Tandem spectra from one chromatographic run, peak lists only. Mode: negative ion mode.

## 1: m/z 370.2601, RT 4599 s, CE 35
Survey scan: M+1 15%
MINOR: 153.0048 155.1347 213.1809 266.1379 282.2483 310.2178 324.2374 350.7152. DOMINANT: 184.1685 326.2254 340.3080 352.3145.

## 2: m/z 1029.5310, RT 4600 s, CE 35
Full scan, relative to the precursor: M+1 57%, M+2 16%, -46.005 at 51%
MINOR: 596.4468 868.9634 913.0521 926.4662. INTERMEDIATE: 373.2643 390.3260 423.0569 625.4811 648.3340 685.8195 714.7484 747.2070 769.0208 805.5352 827.4351 897.6816 900.2780 941.3362 944.3112 967.5515 992.4935. DOMINANT: 633.4199 985.4575 999.3528 1007.3124 1011.3793.

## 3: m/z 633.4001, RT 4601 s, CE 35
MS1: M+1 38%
MINOR: 376.4479 410.4392 424.7444 426.7226 455.5364 467.4877 469.5150 479.5605 480.9043 498.5712 515.5557 516.2935 525.5698 527.5948 528.3834 558.4058 573.5408 574.6789 614.4792. INTERMEDIATE: 409.3156 438.4210 499.4952 557.3466 616.4777. DOMINANT: 437.4420 457.4062 458.5434 615.4836.

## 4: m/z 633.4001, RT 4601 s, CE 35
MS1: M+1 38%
MINOR: 409.4896 426.4397 455.3864 456.4197 467.5211 468.6647 480.5386 498.4948 516.3994 528.2820 529.5866 554.4412 555.5941 559.4944 575.3672 591.4661. INTERMEDIATE: 437.4355 439.4001 457.5567 459.5292 499.9473 500.5602 558.5098 574.4473 617.5099. DOMINANT: 438.4272 458.4359 616.4312.

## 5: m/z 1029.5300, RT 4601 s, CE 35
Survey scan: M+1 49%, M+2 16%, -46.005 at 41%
MINOR: 501.4704 685.6315 849.9994. INTERMEDIATE: 352.3861 434.3271 605.6697 656.5988 688.5332 734.4916 772.8749 775.4472 794.5876 823.4908 833.6483 886.8772 894.2646 913.8357 929.6127 953.6677 965.1609 981.4636 983.4147 984.5353 1014.2133. DOMINANT: 633.6331 997.8521 1011.5593 1012.2502.

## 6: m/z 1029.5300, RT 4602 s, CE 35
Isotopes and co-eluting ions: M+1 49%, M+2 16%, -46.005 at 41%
INTERMEDIATE: 412.3278 489.2330 534.6697 634.6280 668.7058 684.7836 731.6193 760.3583 784.8713 800.5682 844.3085 865.1584 892.3285 900.5576 901.7219 902.7090 930.6865 950.4805 972.5338 981.6350 985.5240 992.6265 994.3805 999.7546 1012.9858. DOMINANT: 747.2473 1012.1101 1021.2914.

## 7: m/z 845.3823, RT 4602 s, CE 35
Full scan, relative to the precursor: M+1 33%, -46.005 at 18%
MINOR: 261.3040 312.9943 403.2933 507.6522 632.8288 633.5096 638.8693 694.7062 707.9974 757.6644 758.5125 769.7771 771.6927 781.0471 783.5836 798.6500 801.4825 807.7843 809.6977 814.4501 822.5322 826.3519 828.0726. INTERMEDIATE: 589.2672 784.4588 800.6281 827.3092. DOMINANT: 799.2817.

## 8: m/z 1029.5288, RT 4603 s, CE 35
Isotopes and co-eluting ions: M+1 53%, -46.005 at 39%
MINOR: 728.9966 735.2954 748.5760 899.2670. INTERMEDIATE: 419.3552 445.3014 576.1211 634.5066 798.2421 812.5428 863.8737 870.7545 912.4126 913.3354 945.0051. DOMINANT: 415.0392 985.6798 1011.5532.

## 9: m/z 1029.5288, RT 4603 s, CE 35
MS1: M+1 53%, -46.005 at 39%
MINOR: 678.2083 745.5605 853.0289 884.6425. INTERMEDIATE: 634.6196 677.5006 702.3221 757.4623 764.4657 819.5634 850.6974 864.6373 898.0299 898.6794 966.1858 970.8167 985.9220 986.8025 987.6018. DOMINANT: 640.6018 809.1340 1012.4177.

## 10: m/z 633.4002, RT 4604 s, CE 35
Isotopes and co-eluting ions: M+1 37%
MINOR: 390.1740 434.4110 455.2220 469.4783 470.8409 491.4885 495.5552 497.5936 498.6054 516.6119 519.2704 528.4103 554.5739 558.5433 559.4486 575.6308 591.4496 598.5900. INTERMEDIATE: 426.3429 437.4914 457.4791 459.5073 500.5789 574.4668 615.6627 617.5585. DOMINANT: 458.3929 616.5092.

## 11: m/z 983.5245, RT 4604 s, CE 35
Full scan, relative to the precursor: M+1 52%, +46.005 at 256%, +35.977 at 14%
MINOR: 395.2978 465.1612 467.5582 569.3473 595.4928 613.5399 675.3834 774.9250 777.5178 819.6626 866.4186 923.5649 938.7180 939.4490 941.7616 947.5619 967.4430. INTERMEDIATE: 479.4513 499.4803 639.3478 775.5579 793.5046 837.5575 964.8275. DOMINANT: 567.4847 657.5340 921.5182 965.6036.

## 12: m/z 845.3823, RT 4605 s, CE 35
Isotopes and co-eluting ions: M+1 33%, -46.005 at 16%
MINOR: 492.3624 504.5032 514.2488 570.4063 607.1636 631.7880 633.6906 659.5517 665.7930 671.5952 673.8064 714.7003 753.3592 761.2087 765.4789 767.7478 773.4539 782.4544 809.3802 823.5623 827.0270. INTERMEDIATE: 588.6648 589.3201 800.4206 801.4587 814.6531 828.5742. DOMINANT: 799.1430.

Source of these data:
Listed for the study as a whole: food metagenome, blank sample
Instrument: LTQ-FT (Thermo Fisher Scientific)
This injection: organism: food metagenome; food: Natto
Data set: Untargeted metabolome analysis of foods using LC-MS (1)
